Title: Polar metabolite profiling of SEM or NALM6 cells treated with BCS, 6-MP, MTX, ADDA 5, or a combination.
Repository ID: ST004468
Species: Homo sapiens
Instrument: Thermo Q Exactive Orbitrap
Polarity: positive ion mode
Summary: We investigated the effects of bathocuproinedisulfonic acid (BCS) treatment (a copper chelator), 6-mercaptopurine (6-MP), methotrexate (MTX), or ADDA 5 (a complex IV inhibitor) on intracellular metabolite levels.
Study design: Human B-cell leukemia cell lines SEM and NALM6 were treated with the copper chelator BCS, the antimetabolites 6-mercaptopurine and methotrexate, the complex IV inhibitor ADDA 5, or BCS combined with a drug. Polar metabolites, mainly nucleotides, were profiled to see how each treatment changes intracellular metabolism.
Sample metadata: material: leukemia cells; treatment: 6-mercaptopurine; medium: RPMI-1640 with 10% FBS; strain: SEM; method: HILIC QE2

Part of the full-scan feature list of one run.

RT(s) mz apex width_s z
4 98.071 3.6e7 6 -
5 82.053 1.6e6 20 -
7 98.071 4.6e7 9 -
7 85.076 3.4e7 8 -
11 100.063 2.9e6 12 -
15 103.087 2.1e6 8 -
16 99.055 2.8e6 11 -
18 81.045 5.0e6 11 -
19 124.087 2.5e8 93 -
19 98.071 5.2e7 29 -
19 140.082 8.4e6 6 -
25 85.076 3.8e7 5 -
25 101.071 1.4e7 8 -
25 83.060 6.7e6 12 -
25 81.045 6.0e6 8 -
25 110.071 3.4e6 8 -
25 87.092 2.5e6 8 -
25 97.076 2.5e6 9 1
25 128.118 2.0e6 9 -
25 101.035 1.8e6 5 -
25 76.039 1.7e6 8 -
27 130.159 4.0e6 15 1
27 103.087 2.5e6 8 -
28 115.050 1.8e6 9 -
31 100.063 2.6e6 15 1
34 101.071 1.4e7 8 -
34 81.045 5.7e6 9 -
34 142.098 4.1e6 14 -
34 97.076 2.3e6 6 -
34 111.067 2.2e6 18 -
34 115.050 1.8e6 6 -
34 101.035 1.7e6 6 -
34 76.039 1.7e6 6 -
34 107.060 1.6e6 35 1
39 137.082 4.2e6 21 -
42 167.093 4.4e6 41 -
42 103.087 2.5e6 8 -
42 97.076 1.8e6 6 -
48 85.040 2.6e6 6 -
51 98.071 5.4e7 12 -
51 85.076 3.3e7 9 1
51 101.071 1.2e7 11 -
51 83.060 6.9e6 11 -
51 81.045 5.9e6 11 -
51 110.071 3.3e6 8 -
51 99.055 3.2e6 8 -
51 87.092 2.5e6 8 -
51 115.050 1.7e6 8 -
51 76.039 1.6e6 8 -
51 112.051 1.6e6 12 -
52 124.082 1.6e6 36 -
54 122.071 6.5e6 44 -
54 112.087 3.5e6 26 -
57 103.087 2.8e6 23 -
60 110.071 3.0e6 17 -
64 122.071 5.8e6 6 -
69 98.071 5.2e7 17 -
69 142.098 3.3e6 9 -
69 99.055 3.1e6 17 -
69 85.040 2.2e6 8 -
70 123.079 3.8e6 39 -
72 163.098 3.4e6 45 -
73 112.087 3.3e6 9 -
75 140.082 9.1e6 44 -
75 83.060 7.4e6 18 -
75 81.045 6.3e6 27 -
75 149.082 5.1e6 29 -
75 167.093 4.7e6 30 -
75 142.098 4.6e6 17 1
75 97.076 2.6e6 36 1
75 100.063 2.2e6 15 -
75 111.067 2.2e6 14 1
76 118.086 3.0e6 8 -
79 103.087 3.0e6 14 -
79 192.124 2.5e6 29 -
82 85.076 3.4e7 9 1
82 99.055 3.2e6 14 -
82 110.072 2.9e6 8 -
82 99.075 2.5e6 30 -
82 76.039 1.6e6 6 -
84 112.087 3.5e6 6 -
93 98.071 5.8e7 7 -
93 101.071 1.3e7 6 1
93 140.082 9.5e6 7 -
93 122.071 8.5e6 34 -
93 83.060 7.8e6 9 1
93 81.045 6.4e6 6 -
93 167.093 4.7e6 15 -
93 112.087 4.4e6 64 1
93 142.098 4.3e6 6 -
93 99.055 3.1e6 7 -
93 111.092 2.3e6 41 -
93 139.098 2.0e6 51 1
93 124.082 1.7e6 42 -
93 101.035 1.7e6 7 -
93 99.079 1.6e6 4 -
94 110.071 3.3e6 7 -
94 87.092 2.8e6 9 -
97 103.087 3.9e6 27 -
103 140.082 8.5e6 29 -
105 904.590 4.8e6 10 1
105 790.559 4.0e6 12 1
105 627.534 2.0e6 10 1
109 760.583 4.6e7 13 1
109 786.599 2.5e7 13 1
109 810.599 2.3e7 13 1
109 808.584 2.1e7 13 1
109 732.553 1.8e7 19 1
109 782.568 1.7e7 13 1
109 788.614 1.4e7 13 1
109 758.568 1.2e7 13 1
109 784.582 8.4e6 13 1
109 796.619 7.0e6 13 1
109 768.588 6.8e6 13 1
109 794.604 6.0e6 13 1
109 768.552 5.2e6 16 1
109 834.599 4.8e6 13 1
109 806.568 4.7e6 13 1
109 746.605 4.3e6 13 1
109 832.584 4.3e6 13 1
109 836.614 4.0e6 13 1
109 746.569 3.6e6 13 1
109 718.573 3.2e6 13 -
109 752.557 3.2e6 16 1
109 830.569 3.2e6 13 1
109 706.537 3.2e6 19 -
109 780.552 3.0e6 13 1
109 184.073 2.6e6 19 -
109 856.583 2.5e6 12 1
109 730.538 2.4e6 13 1
109 766.573 2.2e6 13 -
109 766.536 2.2e6 16 1
109 84.509 2.1e6 13 -
109 724.526 2.0e6 15 1
109 854.568 2.0e6 13 1
109 858.598 1.8e6 15 1
109 814.631 1.8e6 13 1
109 774.598 1.7e6 13 1
109 124.083 1.7e6 16 -
114 442.037 3.9e6 10 1
114 103.087 3.4e6 13 -
114 474.009 2.8e6 16 1
114 338.341 2.5e6 13 1
115 393.285 1.2e7 10 1
115 434.312 2.5e6 10 1
116 85.076 3.3e7 23 -
116 376.259 1.3e7 10 1
116 703.574 8.8e6 18 1
116 149.060 6.0e6 16 1
116 311.185 4.5e6 9 1
116 744.553 1.8e6 15 1
116 772.583 1.8e6 13 -
116 239.128 1.7e6 13 -
118 98.071 4.6e7 9 -
119 122.071 7.1e6 28 -
121 111.067 2.4e6 18 -
121 107.060 1.8e6 9 -
122 524.371 2.2e6 13 1
122 264.078 1.8e6 10 1
124 228.196 2.9e6 24 1
125 335.106 5.0e6 10 1
127 160.043 6.9e6 10 1
127 176.071 4.9e6 10 1
128 124.087 2.1e8 23 -
128 85.076 3.1e7 12 -
128 81.045 6.0e6 22 1
128 123.079 4.4e6 7 -
128 110.071 3.2e6 40 1
128 99.075 2.2e6 23 -
128 198.185 1.9e6 12 1
128 100.063 1.7e6 19 -
128 99.079 1.6e6 18 -
130 226.180 1.5e7 13 1
131 244.191 7.6e6 10 1
136 348.064 1.1e7 16 1
137 459.068 3.4e6 12 1
137 212.165 3.2e6 9 1
137 249.134 3.1e6 7 1
140 124.063 3.2e6 7 -
142 238.082 2.9e7 6 1
142 325.103 6.9e6 7 1
142 192.160 5.1e6 7 1
142 239.149 4.7e6 6 -
142 460.081 4.2e6 9 1
142 432.086 3.9e6 9 1
142 151.087 1.8e6 10 -
143 137.071 1.1e7 4 1
143 336.065 4.1e6 7 1
143 279.097 3.2e6 7 1
143 338.098 2.2e6 9 1
144 239.066 2.1e8 9 1
144 195.077 2.7e7 6 1
144 149.071 2.3e7 21 -
144 133.076 7.1e6 6 1
144 177.066 4.0e6 7 -
144 123.079 3.9e6 7 -
144 99.075 2.3e6 6 -
144 120.068 1.8e6 7 -
144 100.063 1.8e6 6 -
146 124.087 2.5e8 46 1
146 81.045 5.0e6 7 1
146 99.055 3.2e6 27 -
146 85.040 2.1e6 32 -
147 195.123 2.9e6 12 -
149 125.082 3.0e6 21 -
149 166.109 1.9e6 21 -
152 128.118 2.8e6 15 -
152 111.067 1.9e6 21 -
153 167.082 1.2e8 16 1
153 101.071 1.6e7 6 -
153 760.583 1.4e7 6 1
153 125.090 1.4e7 12 -
153 355.113 1.3e7 12 1
153 140.082 1.0e7 19 -
153 121.076 8.9e6 13 1
153 810.599 5.2e6 6 1
153 142.098 4.9e6 19 1
153 149.082 4.8e6 25 1
153 179.093 4.5e6 44 -
153 732.553 4.4e6 6 -
153 153.114 4.0e6 19 1
153 169.097 3.8e6 18 1
153 136.063 3.7e6 9 -
153 87.092 3.5e6 21 -
153 782.568 3.4e6 6 1
153 808.584 3.3e6 6 -
153 111.092 3.2e6 62 1
153 758.568 3.1e6 6 1
153 377.095 2.9e6 7 1
153 153.077 2.6e6 31 -
153 150.074 2.6e6 21 -
153 768.551 1.7e6 6 -
158 85.076 4.1e7 19 1
158 101.071 1.6e7 13 1
158 126.103 7.1e6 31 1
158 139.098 2.3e6 31 -
158 101.035 2.0e6 19 -
158 115.050 1.8e6 19 -
159 122.071 7.8e6 43 -
159 137.082 5.3e6 61 -
159 151.098 4.9e6 31 -
159 167.092 4.2e6 31 1
159 192.124 1.8e6 19 -
161 323.087 5.8e6 21 1
161 786.599 5.3e6 19 1
161 788.614 4.0e6 21 -
161 197.092 2.7e6 21 -
161 125.071 2.4e6 46 1
161 294.054 1.9e6 19 -
161 762.591 1.7e6 19 -
165 167.082 3.9e7 9 -
165 124.064 4.2e6 16 1
165 103.087 3.6e6 16 -
165 251.102 2.5e6 19 1
165 76.039 1.8e6 25 -
167 366.075 7.5e6 21 -
167 351.082 2.5e6 22 1
170 166.098 7.3e6 6 -
171 103.087 6.7e6 10 1
171 112.087 6.7e6 31 1
171 97.076 3.9e6 6 -
171 73.076 2.2e6 6 -
171 117.066 1.7e6 6 -
171 115.087 1.7e6 6 -
171 154.098 1.7e6 25 -
171 126.066 1.7e6 52 -
171 87.055 1.6e6 7 -
173 227.066 2.0e6 27 -
173 554.107 1.8e6 21 1
173 111.055 1.7e6 13 -
173 789.618 1.6e6 21 1
174 79.021 1.1e7 4 -
174 256.093 3.2e6 21 1
177 155.082 1.2e7 10 -
177 102.055 5.6e6 15 1
177 201.087 5.3e6 10 1
178 183.077 1.3e7 12 1
178 137.071 5.3e6 12 -
178 124.082 1.7e6 16 -
181 79.021 2.9e7 19 1
181 155.082 1.2e7 9 1
181 83.060 6.4e6 13 1
183 166.098 3.1e7 21 1
183 85.076 2.7e7 10 -
183 124.083 1.9e6 9 -
184 103.087 4.4e6 16 -
184 123.055 2.4e6 13 1
187 190.098 3.1e6 22 1
192 98.071 4.7e7 15 -
192 85.076 3.5e7 15 1
192 140.082 6.6e6 27 -
192 81.045 4.3e6 7 -
192 110.071 4.2e6 49 -
193 313.103 4.9e6 18 1
195 340.113 1.8e6 35 -
198 166.098 2.2e7 10 -
199 81.045 4.5e6 6 -
205 167.082 1.5e7 22 -
205 445.109 2.4e6 48 1
205 373.124 1.8e6 34 1
206 185.092 8.7e7 20 1
208 85.076 2.9e7 13 -
208 140.082 5.2e6 15 -
212 290.087 9.3e6 17 1
212 170.081 3.0e6 15 1
215 85.076 1.5e7 10 -
217 195.077 2.9e6 33 1
218 113.071 5.5e7 15 1
218 95.060 8.8e6 16 -
218 450.933 4.5e6 25 -
218 359.108 3.1e6 23 1
220 125.090 1.3e7 12 -
222 127.087 1.8e6 23 -
230 477.950 5.0e6 51 1
231 445.978 7.1e7 64 1
231 343.113 1.3e7 36 1
231 213.087 5.4e6 64 1
231 410.940 2.2e6 55 1
233 125.090 6.1e6 7 -
234 79.021 2.8e6 35 -
240 232.081 7.8e6 19 1
240 172.060 4.4e6 20 1
240 101.071 3.9e6 22 -
241 215.103 1.1e7 42 1
241 335.106 1.8e6 33 1
244 180.087 7.0e6 19 -
244 301.103 2.0e6 23 1
247 136.062 3.8e6 6 -
250 104.071 1.7e6 22 -
251 180.087 6.1e6 16 -
254 257.077 8.9e7 56 1
254 167.082 5.1e6 29 -
254 130.050 2.2e6 13 1
256 143.082 1.1e7 20 1
256 136.062 9.2e6 14 1
264 204.087 2.0e6 27 1
269 117.085 4.3e6 17 1
275 241.064 2.7e6 10 1
276 148.060 3.6e6 7 -
280 289.055 1.0e7 19 1
282 98.071 2.7e7 27 -
282 125.090 1.1e7 12 -
282 140.082 4.2e6 45 -
285 201.087 2.9e6 38 1
290 120.066 1.8e6 52 -
292 148.060 7.0e6 17 1
293 166.086 6.5e6 10 -
293 120.081 6.4e6 19 1
293 125.090 5.4e6 7 -
298 129.105 1.5e7 19 -
298 176.114 1.3e7 20 -
298 148.060 6.8e6 10 -
298 166.086 6.2e6 10 1
303 186.076 1.0e7 22 1
303 168.066 3.9e6 23 1
303 157.061 1.9e6 49 -
311 98.071 2.8e7 22 -
311 140.082 3.4e6 65 -
311 81.045 3.3e6 22 -
311 101.071 2.7e6 7 -
316 173.092 1.0e7 12 1
316 111.055 2.0e6 10 -
319 98.071 3.0e7 14 -
319 139.119 4.1e6 9 -
319 101.071 2.8e6 13 -
319 86.096 2.3e6 9 -
327 132.102 1.0e7 12 -
327 139.119 6.6e6 10 -
327 86.096 4.0e6 10 -
330 241.028 6.1e6 55 1
331 85.076 1.5e7 17 -
331 111.092 1.9e6 19 1
332 125.090 1.2e7 52 -
332 132.102 8.2e6 13 -
334 192.087 3.1e6 38 1
334 86.096 2.4e6 9 -
340 414.005 8.4e7 77 1
340 809.977 1.1e7 38 1
340 378.968 2.8e6 87 -
344 86.096 3.4e6 6 -
345 415.098 1.7e7 12 1
345 255.043 1.1e7 29 1
345 287.087 3.9e6 13 -
345 431.093 3.3e6 12 1
348 98.071 4.5e7 23 -
348 481.048 3.5e6 33 -
351 438.060 4.5e6 30 1
351 301.048 3.5e6 20 1
356 284.069 1.4e7 28 1
356 263.076 1.8e6 22 -
357 231.097 2.2e6 42 -
358 132.102 1.8e7 20 1
358 139.119 1.2e7 19 -
358 86.096 8.5e6 17 -
358 118.086 5.3e6 20 1
358 92.110 4.8e6 19 -
361 137.082 3.2e6 32 -
361 136.087 1.8e6 61 1
361 168.011 1.7e6 35 -
367 124.087 2.5e8 54 1
